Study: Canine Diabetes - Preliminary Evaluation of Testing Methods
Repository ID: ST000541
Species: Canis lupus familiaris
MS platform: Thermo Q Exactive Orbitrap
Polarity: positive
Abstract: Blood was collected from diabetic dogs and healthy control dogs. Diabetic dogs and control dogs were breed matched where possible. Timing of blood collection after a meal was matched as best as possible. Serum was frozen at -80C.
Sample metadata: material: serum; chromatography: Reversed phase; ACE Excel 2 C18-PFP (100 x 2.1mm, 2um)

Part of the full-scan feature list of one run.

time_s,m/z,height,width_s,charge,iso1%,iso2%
284,102.0913,1.3e5,222,-,-,-
284,187.9638,1.1e5,189,-,-,-
284,164.9704,9.3e4,187,-,-,-
284,200.9468,8.1e4,183,-,-,-
285,152.9469,9.6e4,162,-,-,-
285,111.0391,1.3e5,17,-,-,-
285,142.9619,1.1e5,28,-,-,-
286,184.9851,4.8e5,247,-,-,-
286,99.0033,3.7e5,190,-,-,-
286,204.0426,1.9e5,10,1,10,-
286,223.9878,1.3e5,222,1,15,-
286,86.9927,1.2e5,115,-,-,-
286,232.1281,1.1e5,8,-,-,-
286,102.5182,8.4e4,200,-,-,-
286,174.9846,8.1e4,136,-,-,-
286,114.9709,8.1e4,193,-,-,-
287,90.0197,9.1e4,198,-,-,-
290,126.9980,4.3e5,201,-,-,-
290,134.9867,2.6e5,190,-,-,-
290,87.0441,2.0e5,73,-,-,-
290,184.9690,7.9e4,185,-,-,-
293,97.0076,1.7e5,54,-,-,-
294,100.1117,8.8e4,17,-,-,-
294,153.0656,2.3e5,8,-,-,-
296,125.0024,2.7e5,188,-,-,-
297,146.0809,1.2e5,11,-,-,-
299,132.9980,9.6e4,184,-,-,-
299,122.0575,5.3e5,15,1,6,-
302,225.0728,1.8e5,8,1,11,-
302,125.0597,1.1e5,12,-,-,-
302,167.0700,8.3e4,9,-,-,-
306,144.9609,1.4e5,186,-,-,-
308,164.0737,1.4e5,8,-,-,-
308,142.9616,1.0e5,10,-,-,-
309,144.9919,1.9e5,213,-,-,-
310,161.9690,1.8e5,196,-,-,-
312,166.9861,2.9e5,181,-,-,-
312,89.0346,2.2e5,83,-,-,-
313,106.9631,8.2e4,185,-,-,-
316,189.1229,9.0e4,7,-,-,-
317,188.1278,9.4e4,8,-,-,-
319,79.5195,1.6e5,157,-,-,-
319,142.9613,9.0e4,15,-,-,-
320,98.9842,3.7e5,307,-,-,-
321,83.0216,4.3e5,60,-,-,-
324,121.0719,1.8e5,64,-,-,-
329,258.1078,9.8e4,8,-,-,-
329,112.0505,9.6e4,8,-,-,-
332,187.9865,9.6e4,203,-,-,-
332,126.0272,9.1e4,60,-,-,-
336,128.0191,4.9e5,213,-,-,-
336,160.0351,1.4e5,8,2,20,-
337,222.0790,8.7e5,8,1,9,4
337,130.0498,3.2e5,8,1,5,-
337,151.0298,1.7e5,8,2,12,-
337,244.0608,1.4e5,8,1,10,-
339,129.0549,1.7e5,198,-,-,-
340,152.0704,4.5e5,7,1,8,-
340,142.9617,9.7e4,24,-,-,-
340,268.1034,1.6e5,6,-,-,-
341,88.5209,9.5e4,61,-,-,-
345,139.9820,7.2e5,235,-,-,-
345,120.0387,2.2e5,7,-,-,-
345,108.5307,9.9e4,6,-,-,-
346,122.0191,5.9e5,226,-,-,-
346,129.0440,2.1e5,6,-,-,-
346,117.5360,1.9e5,7,-,-,-
346,148.0183,1.7e5,247,-,-,-
347,120.0236,4.2e5,239,-,-,-
347,169.0468,2.2e5,5,-,-,-
347,156.0419,1.5e5,62,-,-,-
347,195.9679,1.1e5,95,-,-,-
349,150.0139,5.8e5,82,-,-,-
350,104.5233,7.9e4,53,-,-,-
351,130.0497,3.2e5,7,1,6,-
351,151.0298,2.5e5,5,2,15,-
351,160.0351,2.3e5,6,2,12,-
351,244.0608,1.8e5,6,-,-,-
351,176.0131,9.4e4,44,-,-,-
351,220.0997,8.7e4,5,-,-,-
351,148.5271,8.1e4,6,-,-,-
352,247.1282,4.1e5,5,1,8,-
352,137.0456,2.5e5,4,-,-,-
353,248.1486,4.2e5,4,-,-,-
354,227.1879,1.3e5,5,2,30,-
355,157.1697,7.0e5,6,1,9,-
355,431.3868,6.9e5,6,1,29,38
355,140.1431,3.1e5,5,1,11,-
355,128.6409,2.0e5,5,-,-,-
355,180.9894,1.8e5,70,-,-,-
355,256.2738,1.6e5,6,-,-,-
355,202.1430,1.3e5,5,-,-,-
355,85.0886,1.3e5,6,-,-,-
355,120.1277,1.2e5,5,-,-,-
355,146.1504,1.1e5,4,3,29,-
355,141.6487,9.2e4,5,-,-,-
355,205.2166,8.5e4,4,-,-,-
355,177.9573,8.6e4,44,-,-,-
355,211.0021,8.1e4,40,-,-,-
356,130.0078,3.2e5,89,-,-,-
356,166.0972,1.3e5,10,-,-,-
357,129.0440,5.4e5,6,-,-,-
357,203.0222,1.1e5,6,-,-,-
357,140.5519,8.0e4,6,-,-,-
358,120.0386,1.6e5,6,-,-,-
358,200.1277,1.2e5,6,-,-,-
358,227.1385,1.0e5,5,-,-,-
359,230.1387,1.5e5,6,-,-,-
359,134.0446,1.0e5,38,-,-,-
359,178.0528,9.5e4,6,-,-,-
359,140.0453,9.2e4,4,-,-,-
359,272.0869,8.5e4,3,-,-,-
359,189.1230,2.2e5,5,-,-,-
359,257.1125,1.6e5,3,-,-,-
359,90.5481,8.5e4,24,-,-,-
360,149.0708,1.5e5,4,-,-,-
360,165.0656,1.1e5,4,-,-,-
361,99.0139,1.5e5,14,-,-,-
361,193.0969,8.6e4,4,-,-,-
362,188.1277,3.7e5,4,-,-,-
362,131.9741,1.3e5,257,-,-,-
362,83.0372,7.9e4,18,-,-,-
365,155.1174,9.7e4,10,-,-,-
366,138.0427,9.8e5,3,-,-,-
366,163.0261,8.0e5,4,-,-,-
366,332.2484,3.9e5,4,2,49,-
366,314.1449,3.6e5,3,1,13,-
366,133.0493,3.5e5,4,-,-,-
366,132.0034,3.2e5,124,-,-,-
366,408.1481,3.1e5,4,-,-,-
366,154.0207,2.7e5,4,-,-,-
366,195.0473,2.0e5,4,-,-,-
366,307.0430,2.0e5,6,-,-,-
366,204.0526,1.6e5,4,-,-,-
366,271.1033,1.2e5,4,-,-,-
366,394.0658,9.2e4,4,-,-,-
366,327.1400,9.1e4,3,-,-,-
366,371.0507,9.0e4,3,-,-,-
366,234.0290,8.1e4,3,-,-,-
366,315.0929,8.0e4,3,-,-,-
367,328.1243,5.4e5,3,-,-,-
367,100.0327,4.9e5,126,-,-,-
367,353.0393,3.6e5,4,-,-,-
367,157.0832,3.0e5,4,-,-,-
367,257.0454,2.1e5,4,-,-,-
367,166.0719,1.4e5,3,-,-,-
367,369.0121,1.3e5,4,-,-,-
367,175.0360,1.2e5,4,-,-,-
367,124.0755,1.1e5,5,-,-,-
367,108.5364,1.0e5,5,-,-,-
367,129.0657,8.8e4,59,-,-,-
367,135.1015,8.4e4,5,-,-,-
367,156.9657,7.8e4,16,-,-,-
368,82.5371,6.1e5,32,-,-,-
368,210.0789,9.2e4,5,-,-,-
369,234.1152,4.8e5,3,-,-,-
369,130.0497,2.5e5,3,-,-,-
369,262.1278,1.8e5,4,-,-,-
370,113.9636,6.2e5,294,-,-,-
370,186.0183,9.4e4,31,-,-,-
371,239.1019,1.2e5,3,-,-,-
371,153.0656,1.1e5,5,-,-,-
371,171.1124,6.2e5,5,-,-,-
371,230.1384,2.7e5,4,-,-,-
371,144.1017,2.7e5,5,-,-,-
371,119.0010,1.7e5,37,-,-,-
371,125.1072,1.1e5,4,-,-,-
371,190.9926,8.2e4,25,-,-,-
372,158.0026,5.8e5,92,-,-,-
372,142.1224,3.3e5,4,-,-,-
372,125.0595,1.8e5,4,-,-,-
372,279.0999,1.0e5,3,-,-,-
372,208.0389,9.0e4,10,-,-,-
372,130.5089,8.7e4,6,-,-,-
372,218.9837,8.5e4,25,-,-,-
373,241.1541,7.7e5,5,-,-,-
373,183.0621,1.9e5,3,-,-,-
373,202.1067,1.8e5,2,-,-,-
373,146.1170,8.7e4,3,-,-,-
374,143.1174,1.2e5,6,-,-,-
374,322.0541,3.1e5,3,-,-,-
374,151.0345,3.0e5,260,-,-,-
374,369.1108,2.2e5,3,-,-,-
374,82.0222,1.8e5,16,-,-,-
374,74.0233,1.6e5,3,-,-,-
374,155.0797,1.6e5,4,-,-,-
374,109.0743,1.3e5,3,-,-,-
375,107.0488,9.3e5,4,-,-,-
375,250.0379,8.9e5,4,1,9,-
375,77.0382,6.7e5,4,-,-,-
375,91.0534,5.4e5,4,-,-,-
375,79.0539,4.1e5,3,-,-,-
375,165.8603,3.9e5,3,-,-,-
375,166.3088,3.4e5,4,-,-,-
375,210.0507,2.8e5,4,-,-,-
375,190.0851,2.6e5,3,-,-,-
375,104.0616,2.6e5,4,-,-,-
375,121.0774,2.3e5,4,-,-,-
375,148.0755,2.1e5,4,-,-,-
375,118.0648,1.7e5,3,-,-,-
375,266.0100,1.5e5,4,-,-,-
375,125.0976,1.4e5,3,-,-,-
376,102.1276,6.6e5,11,1,11,-
376,156.1375,3.1e5,5,-,-,-
376,121.0650,1.0e5,4,-,-,-
376,90.0551,5.0e5,59,-,-,-
376,85.0760,8.5e4,47,-,-,-
377,88.0232,7.4e5,28,-,-,-
377,101.5276,2.1e5,97,-,-,-
377,108.5365,1.3e5,7,-,-,-
377,191.1382,1.3e5,2,-,-,-
377,177.9574,8.0e4,53,-,-,-
378,118.1225,5.5e5,5,1,6,-
378,172.9561,1.7e5,114,-,-,-
378,129.0547,8.8e4,24,-,-,-
378,163.0599,8.5e4,32,-,-,-
378,102.0130,8.4e4,52,-,-,-
379,293.0737,2.0e5,3,-,-,-
379,90.5060,8.1e4,4,-,-,-
380,208.0998,3.9e5,3,-,-,-
380,199.9962,9.6e4,87,-,-,-
380,195.9680,7.7e4,33,-,-,-
381,533.1597,7.7e5,3,-,-,-
381,257.0988,3.8e5,3,-,-,-
381,395.1529,3.7e5,3,-,-,-
381,141.0532,3.5e5,3,-,-,-
381,186.9559,2.7e5,145,-,-,-
381,302.0976,2.2e5,3,-,-,-
381,186.0505,2.0e5,3,-,-,-
381,141.0423,2.0e5,3,-,-,-
381,169.0971,9.4e4,3,-,-,-
381,294.0477,7.9e4,4,-,-,-
382,328.1381,3.5e5,4,1,15,-
382,176.9716,1.9e5,119,-,-,-
382,167.0560,1.8e5,3,-,-,-
382,108.0808,1.3e5,19,-,-,-
383,161.0918,3.1e5,4,-,-,-
383,218.1382,1.6e5,3,-,-,-
383,144.9916,1.1e5,80,-,-,-
383,90.5026,1.1e5,11,-,-,-
384,195.0648,1.5e5,3,-,-,-
384,83.0373,8.1e4,70,-,-,-
385,188.0703,2.0e5,3,-,-,-
385,222.0789,1.6e5,3,-,-,-
385,77.9986,1.6e5,25,-,-,-
385,216.1226,6.8e5,3,-,-,-
385,212.1276,9.6e4,3,-,-,-
387,123.0803,3.3e5,9,-,-,-
387,119.0009,1.7e5,63,-,-,-
387,156.1381,1.5e5,5,-,-,-
387,157.1333,1.4e5,4,-,-,-
387,117.0909,9.7e4,8,-,-,-
388,185.6264,2.6e5,6,2,17,-
388,219.1333,1.4e5,3,-,-,-
389,82.5371,6.6e5,82,-,-,-
389,211.1072,1.9e5,3,1,19,-
389,136.0755,3.1e5,3,-,-,-
389,180.1015,1.5e5,3,-,-,-
389,163.0862,1.0e5,3,-,-,-
389,231.0734,7.9e4,3,-,-,-
389,120.0440,7.8e4,5,-,-,-
390,90.5483,1.2e5,25,-,-,-
390,216.0993,8.1e4,5,-,-,-
391,143.0393,4.4e5,120,-,-,-
391,162.9977,4.1e5,113,-,-,-
391,144.1017,3.6e5,3,-,-,-
391,241.0927,2.2e5,3,-,-,-
391,224.1257,1.3e5,4,-,-,-
392,140.1068,1.9e5,9,-,-,-
392,116.5464,1.2e5,7,-,-,-
392,152.1279,9.5e4,8,-,-,-
392,150.0911,8.7e4,4,-,-,-
393,100.5100,2.2e5,82,-,-,-
393,190.9926,1.0e5,78,-,-,-
393,83.5358,1.1e5,111,-,-,-
394,208.0997,4.7e5,3,-,-,-
394,252.1223,3.8e5,3,-,-,-
394,99.0138,2.8e5,27,-,-,-
395,115.0753,2.3e5,31,-,-,-
396,267.0767,1.5e5,3,-,-,-
396,159.1124,9.4e4,3,-,-,-
397,287.0730,2.8e5,3,-,-,-
397,282.1177,1.4e5,3,-,-,-
397,166.1224,9.9e4,14,-,-,-
397,90.5063,8.7e4,10,-,-,-
397,246.1440,8.2e4,2,-,-,-
397,144.1017,6.3e5,5,1,7,-
397,119.0491,3.4e5,3,-,-,-
397,82.0222,2.7e5,25,-,-,-
397,150.0491,2.3e5,3,-,-,-
397,99.0804,2.1e5,4,-,-,-
397,125.1072,1.7e5,5,-,-,-
397,180.0627,8.9e4,10,-,-,-
398,158.0809,6.9e5,10,1,8,-
398,128.0542,1.5e5,4,-,-,-
399,100.0288,3.5e5,83,-,-,-
399,134.0445,2.2e5,3,-,-,-
399,279.0745,1.4e5,3,-,-,-
399,83.5169,1.1e5,24,-,-,-
399,438.4160,8.3e4,9,1,37,-
400,262.1642,5.1e5,5,-,-,-
400,221.0915,4.8e5,3,-,-,-
401,146.0598,3.7e5,3,-,-,-
403,146.1173,5.8e5,4,1,7,-
403,298.1141,1.6e5,4,-,-,-
403,190.1434,1.3e5,3,-,-,-
403,234.1232,1.2e5,7,-,-,-
404,305.0848,7.6e5,3,-,-,-
404,144.1017,6.5e5,3,-,-,-
404,283.1030,4.1e5,3,-,-,-
404,227.1020,2.7e5,3,-,-,-
404,206.2061,2.3e5,13,2,26,-
404,224.1254,2.3e5,3,-,-,-
404,88.0391,2.0e5,4,-,-,-
404,367.1490,1.9e5,3,-,-,-
404,90.5067,9.7e4,10,-,-,-
405,146.0809,3.2e5,4,-,-,-
405,133.5441,1.5e5,4,-,-,-
405,128.0705,1.2e5,14,-,-,-
405,137.8066,1.1e5,13,3,29,-
406,233.0914,3.2e5,3,-,-,-
406,170.0807,1.5e5,3,-,-,-
406,231.0833,3.2e5,3,-,-,-
406,209.1015,2.8e5,3,-,-,-
406,247.1658,1.3e5,22,1,18,-
408,237.0863,9.8e5,3,-,-,-
408,189.1229,3.0e5,3,-,-,-
408,144.0805,1.2e5,5,-,-,-
409,286.1026,3.8e5,3,-,-,-
409,154.0608,2.7e5,3,-,-,-
409,102.0606,1.2e5,25,-,-,-
409,90.5483,1.1e5,12,-,-,-
409,233.1487,7.8e4,3,-,-,-
409,180.1590,2.3e5,3,-,-,-
409,231.1698,2.3e5,3,-,-,-
409,152.1278,2.2e5,3,-,-,-
409,83.5169,1.2e5,10,-,-,-
409,117.0908,1.2e5,3,-,-,-
409,89.0598,1.1e5,3,-,-,-
409,128.0543,8.8e4,3,-,-,-
409,170.1173,8.3e4,4,-,-,-
410,97.5144,3.2e5,240,-,-,-
410,91.5237,1.8e5,80,-,-,-
411,191.0810,2.4e5,2,-,-,-
411,243.0734,1.6e5,2,-,-,-
411,415.1183,1.5e5,3,-,-,-
411,165.1127,1.4e5,8,-,-,-
411,147.0675,9.2e4,6,-,-,-
411,182.1171,8.0e4,3,-,-,-
412,221.0915,8.7e5,3,1,13,-
412,193.0968,2.2e5,3,-,-,-
412,74.0601,2.1e5,37,-,-,-
412,175.0862,1.2e5,5,-,-,-
412,174.1122,1.1e5,3,-,-,-
412,220.1174,4.7e5,2,-,-,-
412,216.1588,1.4e5,3,-,-,-
413,273.0587,4.0e5,2,-,-,-
413,210.1120,2.5e5,9,1,12,-
413,122.0963,2.4e5,6,1,9,-
413,137.0456,1.8e5,2,-,-,-
413,175.0338,8.5e4,6,-,-,-
415,111.0437,4.0e5,3,-,-,-
415,129.0546,3.5e5,3,-,-,-
415,230.1382,1.6e5,4,-,-,-
415,125.0307,8.7e4,3,-,-,-
416,229.0690,8.7e5,3,1,9,-
416,207.0872,7.8e5,6,1,10,10
416,141.8066,1.6e5,12,3,40,-
417,183.0988,4.1e5,3,-,-,-
417,143.1064,2.6e5,3,-,-,-
417,90.5067,1.1e5,17,-,-,-
417,173.1282,1.0e5,6,-,-,-
417,125.0960,8.1e4,4,-,-,-
418,212.2059,3.2e5,12,2,30,-
418,231.1332,2.1e5,3,-,-,-
418,311.1229,2.0e5,3,-,-,-
418,244.1538,1.8e5,4,-,-,-
418,77.9985,1.7e5,37,-,-,-
418,224.1276,1.5e5,3,-,-,-
418,222.1119,1.1e5,5,-,-,-
418,261.1438,1.0e5,3,-,-,-
418,156.1016,7.7e4,5,-,-,-
419,181.0716,7.2e5,3,-,-,-
420,160.0965,2.4e5,3,-,-,-
420,195.1125,1.8e5,3,-,-,-
421,178.1222,5.0e5,10,1,14,-
421,73.5317,8.0e4,40,-,-,-
421,183.0623,1.9e5,2,-,-,-
421,134.0444,1.8e5,3,-,-,-
422,312.1293,6.2e5,3,-,-,-
422,82.0221,3.6e5,23,-,-,-
423,134.0361,2.7e5,4,-,-,-
423,216.1589,2.2e5,3,-,-,-
423,129.0548,1.7e5,4,-,-,-
423,122.5280,8.6e4,4,-,-,-
423,147.0650,8.1e4,4,-,-,-
424,139.0513,7.5e5,3,-,-,-
424,208.1326,1.5e5,6,-,-,-
424,210.0755,9.6e5,3,-,-,-
424,214.1431,3.5e5,3,-,-,-
